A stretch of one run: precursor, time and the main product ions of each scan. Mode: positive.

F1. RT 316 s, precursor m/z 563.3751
+++ [> 20 %]:
563.3728
++ [5–20 %]:
353.0999, 561.3358
+ [≤ 5 %]:
143.0843, 201.1257, 215.0212, 227.1272, 233.0748, 251.1239, 261.1003, 337.1065, 351.1842, 351.2103, 353.1902, 354.1047, 447.2759, 505.3119

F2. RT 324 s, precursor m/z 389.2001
+++ [> 20 %]:
105.0682, 140.0028, 163.0060, 219.0553
++ [5–20 %]:
93.0694, 103.0516, 105.0370, 106.0721, 119.0485, 121.0652, 126.0093, 127.0162, 130.9991, 149.0097, 149.0587, 154.0011, 182.0367, 190.9862, 191.0355, 201.0448, 208.9964, 210.0645, 237.0681, 238.0942, 265.0591, 283.0702, 288.9923, 303.1107, 306.9969, 321.1222, 322.1243, 345.0530, 363.0563

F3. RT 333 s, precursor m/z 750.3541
+++ [> 20 %]:
253.1600, 313.1797, 365.1384, 409.1662, 575.2486, 635.2665, 695.2871
++ [5–20 %]:
143.0702, 195.1161, 199.1097, 235.1491, 314.1808, 331.1932, 373.1993, 410.1630, 433.2243, 455.1997, 515.2278, 613.2833

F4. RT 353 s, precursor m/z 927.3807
+++ [> 20 %]:
867.3621, 927.3799
++ [5–20 %]:
807.3395, 868.3669
+ [≤ 5 %]:
135.0810, 145.1021, 305.1878, 306.1940, 323.2018, 365.2139, 366.2131, 425.2327, 426.2334, 485.2481, 567.2579, 627.2761, 687.3035, 688.2959, 747.3264, 748.3230, 808.3475, 809.3420, 869.3645, 870.3669

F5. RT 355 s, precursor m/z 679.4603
+++ [> 20 %]:
337.1046, 365.1374, 679.4579
++ [5–20 %]:
338.1080, 363.1228, 366.1402, 381.1327
+ [≤ 5 %]:
105.0359, 184.0705, 227.1292, 247.0848, 285.0776, 321.1138, 335.2180, 364.1217, 365.0662, 365.2291, 367.1529, 369.1866, 677.3593, 677.4255

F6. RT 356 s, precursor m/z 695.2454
+++ [> 20 %]:
337.1039, 379.1150, 381.1309, 382.1341
++ [5–20 %]:
338.1080, 380.1172, 383.1371
+ [≤ 5 %]:
335.2210, 369.1942, 693.4293

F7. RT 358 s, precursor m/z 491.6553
+++ [> 20 %]:
105.0328, 149.0595, 334.0966, 475.1065
++ [5–20 %]:
150.0626, 197.0123, 215.0231, 267.0540, 285.0653, 335.0992, 371.0811, 389.0916, 476.1104
+ [≤ 5 %]:
106.0363, 179.0015, 273.0781, 336.0934, 345.0651, 372.0840

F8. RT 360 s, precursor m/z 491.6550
+++ [> 20 %]:
105.0328, 149.0594, 334.0963, 475.1068
++ [5–20 %]:
150.0630, 197.0121, 215.0230, 267.0544, 285.0651, 335.0992, 371.0807, 389.0906, 476.1102
+ [≤ 5 %]:
179.0018, 273.0774, 336.0943, 345.0649, 372.0833, 390.0943

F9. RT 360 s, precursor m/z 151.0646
+++ [> 20 %]:
95.0485, 105.0347
++ [5–20 %]:
77.0376, 106.0375, 149.0592
+ [≤ 5 %]:
78.0413, 96.0517

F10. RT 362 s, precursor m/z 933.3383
+++ [> 20 %]:
619.2235, 620.2269
++ [5–20 %]:
469.0471, 621.2258, 637.2346
+ [≤ 5 %]:
622.2264, 638.2370

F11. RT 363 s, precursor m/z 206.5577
+++ [> 20 %]:
105.0330, 179.0018, 197.0120
++ [5–20 %]:
56.9664, 77.0382, 95.0483, 150.9835, 160.9900, 168.9969, 196.9735

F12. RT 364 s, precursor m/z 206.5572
+++ [> 20 %]:
105.0327, 160.9909, 179.0013, 197.0114
++ [5–20 %]:
77.0384, 95.0490, 106.0377, 150.9834, 168.9974, 180.9969

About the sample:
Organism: Homo sapiens
MS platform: maXis
Preparation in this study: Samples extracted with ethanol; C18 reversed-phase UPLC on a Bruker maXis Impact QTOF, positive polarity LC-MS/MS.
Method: C18 RP-UPLC maXis Impact positive mode
Material: skin swab
Clinical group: healthy late preterm infant
